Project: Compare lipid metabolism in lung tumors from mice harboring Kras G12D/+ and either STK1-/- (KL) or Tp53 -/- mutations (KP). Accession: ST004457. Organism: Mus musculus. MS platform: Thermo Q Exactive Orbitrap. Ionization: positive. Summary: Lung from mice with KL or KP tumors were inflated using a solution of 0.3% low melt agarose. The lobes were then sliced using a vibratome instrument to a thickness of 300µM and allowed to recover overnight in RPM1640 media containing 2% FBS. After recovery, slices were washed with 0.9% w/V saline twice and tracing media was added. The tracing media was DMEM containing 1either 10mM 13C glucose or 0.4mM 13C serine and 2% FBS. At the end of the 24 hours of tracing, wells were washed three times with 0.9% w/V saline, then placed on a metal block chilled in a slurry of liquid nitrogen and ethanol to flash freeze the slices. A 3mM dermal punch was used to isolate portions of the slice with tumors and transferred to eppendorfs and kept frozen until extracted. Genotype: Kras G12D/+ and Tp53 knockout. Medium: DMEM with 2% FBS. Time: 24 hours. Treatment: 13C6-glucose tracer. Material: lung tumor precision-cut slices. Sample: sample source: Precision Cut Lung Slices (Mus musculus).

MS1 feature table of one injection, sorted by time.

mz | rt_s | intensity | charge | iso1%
512.415 | 420 | 1.5e6 | 1 | 25
326.378 | 420 | 5.7e6 | 1 | 23
261.242 | 420 | 1.2e6 | 1 | 14
526.315 | 420 | 1.2e6 | 1 | 26
504.334 | 421 | 3.4e6 | 1 | 28
486.323 | 421 | 3.1e6 | 1 | 25
545.332 | 421 | 2.4e6 | 1 | 26
332.320 | 421 | 1.4e6 | 1 | 18
571.349 | 421 | 3.7e6 | 1 | 29
590.321 | 421 | 2.4e6 | 1 | 32
468.313 | 421 | 1.1e6 | 1 | 22
413.289 | 421 | 6.6e5 | - | -
542.321 | 422 | 6.4e6 | 1 | 29
566.321 | 422 | 6.0e6 | 1 | 32
569.331 | 422 | 1.5e6 | 1 | 23
468.389 | 425 | 2.2e6 | 1 | 22
624.386 | 425 | 2.0e6 | 1 | 35
694.464 | 425 | 1.8e6 | 1 | 36
341.304 | 426 | 1.5e6 | 1 | 24
548.274 | 426 | 1.4e6 | 1 | 32
500.274 | 426 | 8.0e5 | 1 | 26
422.323 | 426 | 3.0e6 | 1 | 25
529.302 | 426 | 1.7e6 | 1 | 29
481.302 | 426 | 1.4e6 | 1 | 20
524.274 | 427 | 3.2e6 | 1 | 32
505.302 | 427 | 2.3e6 | 1 | 24
511.389 | 427 | 9.0e5 | 1 | 41
610.407 | 427 | 7.8e5 | 1 | 36
534.295 | 428 | 1.3e6 | - | -
507.375 | 428 | 9.9e5 | - | -
508.379 | 428 | 8.2e5 | - | -
528.298 | 428 | 8.2e5 | - | -
506.372 | 428 | 8.0e5 | - | -
510.386 | 428 | 6.6e5 | - | -
509.382 | 428 | 1.1e6 | - | -
555.387 | 428 | 9.1e5 | 1 | 27
427.305 | 428 | 7.8e5 | 1 | 26
521.331 | 429 | 2.3e6 | 1 | 24
508.339 | 429 | 8.1e5 | 1 | 28
505.369 | 429 | 7.0e5 | - | -
638.402 | 429 | 5.2e6 | 1 | 34
424.363 | 430 | 2.3e6 | 1 | 21
307.333 | 430 | 2.3e6 | 1 | 18
660.384 | 430 | 7.9e5 | 1 | 41
289.323 | 431 | 1.9e6 | - | -
450.357 | 431 | 9.4e5 | 1 | 30
282.279 | 432 | 3.9e6 | 1 | 20
652.454 | 432 | 9.5e5 | 1 | 37
402.357 | 432 | 6.2e6 | 1 | 27
300.289 | 432 | 4.1e6 | 1 | 20
546.355 | 432 | 1.0e6 | 1 | 27
699.370 | 433 | 9.8e5 | 1 | 36
457.302 | 433 | 1.1e6 | 1 | 18
454.292 | 434 | 5.5e6 | 1 | 24
568.360 | 434 | 1.9e6 | 1 | 26
582.376 | 434 | 9.3e5 | 1 | 22
476.274 | 434 | 7.9e5 | 1 | 24
719.532 | 434 | 8.6e5 | 1 | 44
351.229 | 435 | 4.1e6 | 1 | 22
634.368 | 435 | 1.2e6 | 1 | 34
676.416 | 435 | 8.2e5 | 1 | 34
648.384 | 435 | 2.4e6 | 1 | 33
421.339 | 435 | 1.3e6 | 1 | 25
381.335 | 435 | 8.4e5 | 1 | 27
329.247 | 435 | 8.0e5 | 1 | 25
258.279 | 435 | 6.7e5 | 1 | 19
597.385 | 436 | 2.1e6 | 1 | 26
296.294 | 436 | 6.7e5 | 1 | 18
570.355 | 436 | 1.7e6 | 1 | 31
380.336 | 436 | 1.7e6 | - | -
363.310 | 436 | 1.5e6 | 1 | 21
623.316 | 437 | 2.9e6 | 1 | 28
341.304 | 437 | 1.9e6 | 1 | 24
417.335 | 437 | 1.2e6 | 1 | 29
336.325 | 437 | 1.1e6 | - | -
601.334 | 437 | 6.8e6 | 1 | 30
586.333 | 437 | 1.4e6 | 1 | 26
604.343 | 437 | 8.2e5 | 1 | 23
608.391 | 438 | 3.0e6 | 1 | 34
610.407 | 439 | 3.0e6 | 1 | 25
444.368 | 439 | 2.4e6 | 1 | 37
509.382 | 440 | 4.0e6 | 1 | 46
526.313 | 440 | 7.7e6 | 1 | 29
511.389 | 440 | 3.1e6 | 1 | 32
508.379 | 440 | 2.7e6 | - | -
505.369 | 440 | 2.6e6 | - | -
503.361 | 440 | 1.8e6 | - | -
515.313 | 440 | 8.7e5 | 2 | 55
507.375 | 441 | 3.3e6 | - | -
506.372 | 441 | 2.4e6 | - | -
513.396 | 441 | 1.9e6 | - | -
504.365 | 441 | 1.9e6 | - | -
404.315 | 441 | 8.4e5 | 1 | 31
478.329 | 441 | 8.0e5 | 1 | 28
534.295 | 442 | 3.0e6 | 1 | 26
521.331 | 443 | 6.6e6 | 1 | 25
555.387 | 443 | 1.9e6 | 1 | 29
528.308 | 443 | 1.3e6 | 1 | 31
322.274 | 443 | 7.6e5 | 1 | 21
370.331 | 443 | 7.3e5 | 1 | 19
546.355 | 443 | 2.1e6 | 1 | 40
525.365 | 444 | 3.4e6 | 1 | 24
336.310 | 444 | 8.7e5 | 1 | 22
549.365 | 444 | 8.6e5 | 1 | 30
319.284 | 444 | 1.9e6 | 1 | 24
544.337 | 444 | 1.2e6 | - | -
315.174 | 445 | 2.6e6 | 1 | 25
336.325 | 445 | 2.6e6 | 1 | 23
309.349 | 445 | 2.4e6 | 1 | 17
676.415 | 445 | 1.5e6 | 1 | 35
457.302 | 446 | 6.9e6 | 1 | 21
625.416 | 446 | 8.9e5 | 1 | 32
436.282 | 446 | 8.1e5 | 1 | 30
475.297 | 446 | 1.7e6 | 1 | 32
624.422 | 446 | 1.2e6 | - | -
476.274 | 447 | 3.2e6 | 1 | 22
302.305 | 447 | 1.5e6 | - | -
680.449 | 447 | 1.0e6 | 1 | 44
285.242 | 447 | 9.8e5 | 1 | 15
492.324 | 447 | 8.2e5 | 1 | 31
638.438 | 447 | 2.3e6 | 1 | 29
479.284 | 447 | 7.0e5 | 1 | 18
706.464 | 448 | 6.5e5 | 1 | 39
480.308 | 449 | 4.4e6 | 1 | 25
504.308 | 449 | 1.3e6 | 1 | 32
409.331 | 449 | 2.2e6 | 1 | 29
360.362 | 450 | 2.7e6 | 1 | 25
275.258 | 451 | 1.6e6 | 1 | 16
500.372 | 451 | 7.2e5 | 1 | 30
636.423 | 452 | 7.7e6 | 1 | 34
690.431 | 452 | 1.0e6 | 1 | 39
399.310 | 452 | 6.7e5 | 1 | 25
462.297 | 454 | 6.6e5 | 1 | 25
352.320 | 454 | 4.2e6 | 1 | 23
694.465 | 455 | 5.5e6 | 1 | 36
716.446 | 455 | 1.4e6 | 1 | 35
544.337 | 455 | 5.7e6 | 1 | 27
470.383 | 455 | 6.9e5 | 1 | 28
414.357 | 456 | 4.3e6 | 1 | 26
515.387 | 456 | 3.8e6 | 1 | 26
547.347 | 456 | 2.3e6 | 1 | 23
660.421 | 456 | 3.2e6 | 1 | 31
435.346 | 457 | 1.9e6 | 1 | 29
417.336 | 457 | 5.7e6 | 1 | 29
457.328 | 457 | 2.8e6 | 1 | 27
477.393 | 457 | 8.1e5 | 1 | 32
646.407 | 457 | 7.5e5 | 1 | 43
399.325 | 458 | 2.3e6 | 1 | 28
379.237 | 458 | 1.2e6 | 1 | 22
348.289 | 460 | 1.8e6 | 1 | 24
688.498 | 460 | 2.1e6 | 1 | 42
502.290 | 461 | 3.0e6 | 1 | 25
653.448 | 461 | 2.9e6 | 1 | 29
693.454 | 461 | 1.9e6 | - | -
483.318 | 461 | 1.9e6 | 1 | 19
353.244 | 461 | 1.3e6 | 1 | 24
452.373 | 461 | 6.6e6 | 1 | 30
365.277 | 461 | 6.6e5 | 1 | 20
425.287 | 462 | 5.4e6 | 1 | 25
403.305 | 462 | 4.5e6 | 1 | 25
473.339 | 462 | 1.7e6 | 1 | 23
707.456 | 462 | 9.6e5 | 1 | 25
344.261 | 462 | 7.9e5 | - | -
658.404 | 462 | 6.6e5 | 1 | 38
672.420 | 462 | 3.1e6 | 1 | 32
602.370 | 462 | 1.8e6 | 1 | 28
566.381 | 462 | 1.1e6 | 1 | 34
301.211 | 463 | 2.0e6 | - | -
620.380 | 463 | 8.1e5 | 1 | 39
354.260 | 463 | 6.6e5 | 1 | 18
351.250 | 464 | 1.9e6 | 1 | 21
536.334 | 464 | 6.7e5 | 1 | 30
580.397 | 465 | 1.9e6 | 1 | 31
317.247 | 465 | 1.5e6 | 1 | 20
329.268 | 466 | 1.5e6 | 1 | 22
269.247 | 466 | 9.6e5 | 1 | 16
518.404 | 466 | 9.4e5 | 1 | 30
388.302 | 466 | 6.7e5 | 1 | 20
572.370 | 466 | 1.5e6 | 1 | 32
545.360 | 468 | 1.4e6 | 1 | 28
660.422 | 468 | 1.3e6 | 1 | 37
389.268 | 468 | 7.4e5 | 1 | 29
537.368 | 469 | 5.7e6 | 1 | 29
518.300 | 469 | 7.4e5 | 1 | 29
504.342 | 469 | 5.7e6 | 1 | 26
510.355 | 469 | 3.8e6 | 1 | 30
514.380 | 469 | 1.1e6 | - | -
513.365 | 469 | 1.1e6 | 1 | 22
485.369 | 469 | 7.8e5 | 1 | 15
532.337 | 469 | 7.8e5 | 1 | 25
554.347 | 471 | 7.5e5 | 1 | 27
556.396 | 471 | 7.3e5 | 1 | 31
530.324 | 472 | 2.1e6 | 1 | 30
532.365 | 472 | 1.7e6 | 1 | 24
514.355 | 472 | 1.3e6 | 1 | 27
327.231 | 472 | 1.3e6 | 1 | 22
280.263 | 472 | 1.1e6 | 1 | 21
355.283 | 473 | 8.8e5 | - | -
518.404 | 473 | 1.9e6 | 1 | 30
523.360 | 473 | 1.7e6 | 1 | 29
552.365 | 473 | 1.1e6 | 1 | 27
548.370 | 474 | 2.4e6 | 1 | 28
551.380 | 474 | 1.0e6 | 1 | 31
460.279 | 474 | 6.5e6 | - | -
608.428 | 474 | 7.8e5 | 1 | 36
495.321 | 475 | 8.3e5 | 1 | 27
468.308 | 475 | 7.5e5 | 1 | 24
462.295 | 476 | 1.3e6 | 1 | 26
461.283 | 477 | 1.4e6 | - | -
466.389 | 477 | 1.1e6 | 1 | 31
379.284 | 478 | 9.8e5 | 1 | 23
305.247 | 478 | 7.9e5 | 1 | 19
540.447 | 479 | 6.8e5 | 1 | 35
369.351 | 480 | 1.5e6 | - | -
327.227 | 480 | 7.7e5 | 1 | 15
506.361 | 480 | 9.7e5 | 1 | 33
666.470 | 481 | 6.9e5 | 1 | 40
508.376 | 483 | 1.6e6 | 1 | 31
527.381 | 485 | 3.0e6 | 1 | 26
546.353 | 485 | 1.9e6 | 1 | 25
697.360 | 487 | 4.5e6 | 1 | 36
686.357 | 487 | 1.7e6 | 1 | 39
972.480 | 487 | 1.3e6 | 2 | 125
1295.584 | 487 | 9.4e5 | 1 | 72
696.353 | 487 | 3.8e6 | - | -
1290.629 | 487 | 3.1e6 | 1 | 70
669.330 | 487 | 1.9e6 | 1 | 35
675.260 | 487 | 1.4e6 | 1 | 35
656.808 | 487 | 1.0e6 | 2 | 79
581.242 | 487 | 8.3e5 | 1 | 33
730.566 | 487 | 6.7e5 | 1 | 48
678.470 | 490 | 3.3e6 | 1 | 36
608.392 | 491 | 1.7e6 | 1 | 31
504.306 | 491 | 8.1e5 | 1 | 25
622.408 | 491 | 4.3e6 | 1 | 35
808.570 | 492 | 1.5e6 | 1 | 46
636.460 | 492 | 1.1e6 | 1 | 32
686.541 | 492 | 8.0e5 | 1 | 42
732.479 | 492 | 7.4e5 | 1 | 36
676.455 | 493 | 1.2e6 | 1 | 38
566.382 | 494 | 1.5e6 | 1 | 30
642.515 | 498 | 9.5e5 | 1 | 35
549.362 | 499 | 4.5e6 | 1 | 25
562.326 | 499 | 1.4e6 | 1 | 31
1047.734 | 499 | 6.9e5 | 1 | 64
598.489 | 503 | 1.0e6 | 1 | 32
504.306 | 504 | 3.5e6 | 1 | 26
963.641 | 504 | 2.3e6 | 1 | 53
703.538 | 504 | 1.5e6 | 1 | 38
985.623 | 504 | 9.3e5 | 1 | 47
700.454 | 504 | 6.6e5 | 1 | 37
680.449 | 505 | 2.1e6 | 1 | 35
523.324 | 505 | 1.8e6 | 1 | 30
526.288 | 505 | 6.8e5 | - | -
669.332 | 506 | 1.6e6 | 1 | 37
665.459 | 506 | 8.1e5 | 1 | 29
664.455 | 506 | 1.0e6 | - | -
554.463 | 509 | 9.6e5 | 1 | 33
550.387 | 510 | 1.3e6 | 1 | 29
666.471 | 510 | 1.5e6 | 1 | 36
543.418 | 514 | 1.6e6 | 1 | 31
510.437 | 515 | 6.9e5 | 1 | 26
678.470 | 516 | 4.0e6 | 1 | 42
672.505 | 521 | 7.3e5 | 1 | 42
673.589 | 524 | 1.3e6 | 1 | 52
830.554 | 526 | 1.5e6 | 1 | 46
530.358 | 526 | 1.1e6 | 1 | 27
565.400 | 527 | 2.4e6 | 1 | 29
551.391 | 527 | 7.1e5 | 1 | 23
508.376 | 527 | 4.9e6 | 1 | 29
538.387 | 528 | 8.2e5 | - | -
628.194 | 528 | 7.9e5 | 1 | 49
508.412 | 528 | 6.7e5 | 1 | 26
510.392 | 529 | 2.8e6 | 1 | 31
501.371 | 533 | 1.8e6 | 1 | 32
523.353 | 533 | 7.7e5 | 1 | 24
828.538 | 535 | 8.2e5 | 1 | 42
637.305 | 535 | 7.0e5 | 1 | 29
654.332 | 537 | 8.3e5 | 1 | 34
594.413 | 538 | 1.4e6 | 1 | 32
771.645 | 538 | 3.3e6 | 1 | 49
793.627 | 538 | 1.5e6 | 1 | 46
925.520 | 546 | 7.3e5 | 1 | 51
539.391 | 547 | 7.9e5 | 1 | 29
655.584 | 548 | 4.9e6 | 1 | 41
791.562 | 551 | 2.3e6 | 1 | 26
755.560 | 551 | 1.5e6 | 1 | 50
760.515 | 551 | 1.3e6 | 1 | 44
738.533 | 551 | 7.4e5 | 1 | 49
793.627 | 554 | 3.0e6 | 1 | 48
552.402 | 556 | 1.3e6 | 1 | 30
790.558 | 558 | 4.9e6 | - | -
812.541 | 558 | 6.7e5 | 1 | 50
948.329 | 560 | 6.6e5 | 1 | 38
657.234 | 564 | 9.7e5 | 1 | 29
619.613 | 567 | 7.3e5 | 1 | 46
788.543 | 571 | 3.2e6 | 1 | 47
508.436 | 571 | 5.2e6 | 1 | 38
510.442 | 571 | 1.7e6 | 1 | 26
702.213 | 573 | 8.2e5 | 1 | 59
925.519 | 578 | 9.7e5 | 1 | 52
823.657 | 581 | 4.3e6 | 1 | 58
1073.923 | 581 | 1.3e6 | 1 | 76
604.433 | 581 | 9.5e5 | 1 | 34
622.444 | 582 | 6.4e6 | 1 | 35
860.512 | 584 | 8.7e5 | 1 | 46
748.548 | 589 | 2.2e6 | - | -
803.542 | 590 | 2.2e6 | 1 | 52
606.475 | 590 | 2.4e6 | 1 | 34
788.543 | 594 | 1.4e6 | - | -
673.588 | 595 | 2.0e6 | 1 | 48
746.532 | 598 | 3.2e6 | 1 | 39
927.534 | 601 | 9.7e5 | 1 | 61
818.590 | 601 | 7.3e5 | 1 | 48
786.511 | 602 | 8.3e5 | 1 | 37
512.197 | 602 | 2.3e6 | 1 | 22
832.958 | 602 | 2.2e6 | 2 | 90
1686.891 | 602 | 7.6e5 | 1 | 87
860.313 | 603 | 1.3e6 | 1 | 37
1153.719 | 603 | 1.2e6 | 1 | 69
749.542 | 604 | 1.1e6 | 1 | 39
512.458 | 605 | 3.4e6 | 1 | 27
759.929 | 605 | 2.0e6 | 2 | 77
774.564 | 605 | 2.2e6 | 1 | 50
862.624 | 606 | 2.4e6 | 1 | 53
1540.833 | 606 | 1.3e6 | 1 | 75
1518.851 | 606 | 1.1e6 | 1 | 72
1065.703 | 606 | 8.0e5 | 1 | 68
657.234 | 606 | 4.3e6 | 1 | 26
580.433 | 607 | 1.8e6 | 1 | 33
879.740 | 608 | 1.8e6 | - | -
902.719 | 608 | 1.0e6 | - | -
849.693 | 609 | 1.5e6 | 1 | 60
697.511 | 610 | 9.7e5 | 1 | 41
521.456 | 610 | 9.1e5 | 1 | 39
694.501 | 610 | 1.6e6 | 1 | 44
899.709 | 610 | 1.3e6 | 1 | 66
905.756 | 610 | 1.1e6 | - | -
776.231 | 610 | 7.4e5 | - | -
852.703 | 611 | 1.8e6 | 1 | 56
538.386 | 611 | 7.4e5 | 1 | 29
930.760 | 611 | 6.6e5 | - | -
976.734 | 611 | 1.0e6 | - | -
973.724 | 612 | 8.5e5 | - | -
772.548 | 612 | 4.4e6 | 1 | 47
749.542 | 612 | 2.1e6 | 1 | 42
949.804 | 613 | 2.7e6 | - | -
812.527 | 613 | 1.3e6 | 1 | 44
880.744 | 613 | 1.0e6 | - | -
906.759 | 613 | 7.6e5 | - | -
606.448 | 613 | 3.4e6 | 1 | 34
929.756 | 613 | 1.1e6 | - | -
609.458 | 614 | 1.4e6 | 1 | 38
822.548 | 614 | 1.4e6 | 1 | 55
1169.714 | 614 | 9.8e5 | 1 | 56
646.540 | 615 | 3.0e6 | 1 | 42
651.495 | 615 | 2.1e6 | 1 | 44
564.402 | 615 | 7.1e5 | 1 | 44
1156.738 | 615 | 8.2e5 | 1 | 62
1153.719 | 615 | 7.6e5 | 1 | 66
820.547 | 615 | 7.2e5 | 1 | 56
697.657 | 618 | 6.4e6 | 1 | 46
547.471 | 620 | 2.9e6 | 1 | 43
736.511 | 620 | 1.1e6 | 1 | 37
800.531 | 620 | 7.6e5 | - | -
719.485 | 620 | 6.6e5 | 1 | 52
849.505 | 621 | 6.9e6 | 1 | 55
889.498 | 621 | 2.8e6 | 1 | 55
890.562 | 621 | 2.3e6 | 1 | 43
796.548 | 621 | 1.3e6 | 1 | 57
873.536 | 621 | 9.3e5 | - | -
550.481 | 621 | 8.0e5 | - | -
895.518 | 621 | 7.9e5 | 1 | 44
884.543 | 621 | 7.7e6 | 1 | 54
536.467 | 621 | 5.1e6 | 1 | 34
867.516 | 621 | 3.1e6 | 1 | 56
988.940 | 621 | 2.2e6 | 1 | 77
831.495 | 621 | 2.1e6 | 1 | 60
855.525 | 621 | 1.7e6 | 1 | 52
653.485 | 622 | 2.7e6 | 1 | 50
775.556 | 622 | 9.0e5 | 1 | 34
657.498 | 622 | 8.0e5 | 1 | 67
659.505 | 622 | 7.5e5 | 1 | 64
752.506 | 623 | 6.2e6 | 1 | 44
860.543 | 623 | 3.0e6 | 1 | 44
650.475 | 623 | 2.9e6 | 1 | 38
825.506 | 623 | 2.7e6 | 1 | 54
843.518 | 623 | 1.3e6 | 1 | 47
585.240 | 623 | 1.3e6 | 1 | 22
865.498 | 623 | 1.2e6 | 1 | 48
850.541 | 623 | 8.5e5 | 1 | 49
831.525 | 623 | 8.0e5 | 1 | 43
866.563 | 623 | 7.0e5 | 1 | 43
836.543 | 623 | 4.5e6 | 1 | 51
854.538 | 623 | 1.1e6 | 1 | 38
786.574 | 623 | 1.1e6 | 1 | 47
590.480 | 623 | 1.0e6 | 1 | 47
807.495 | 623 | 8.1e5 | 1 | 60
801.506 | 624 | 5.9e6 | 1 | 57
819.516 | 624 | 2.8e6 | 1 | 54
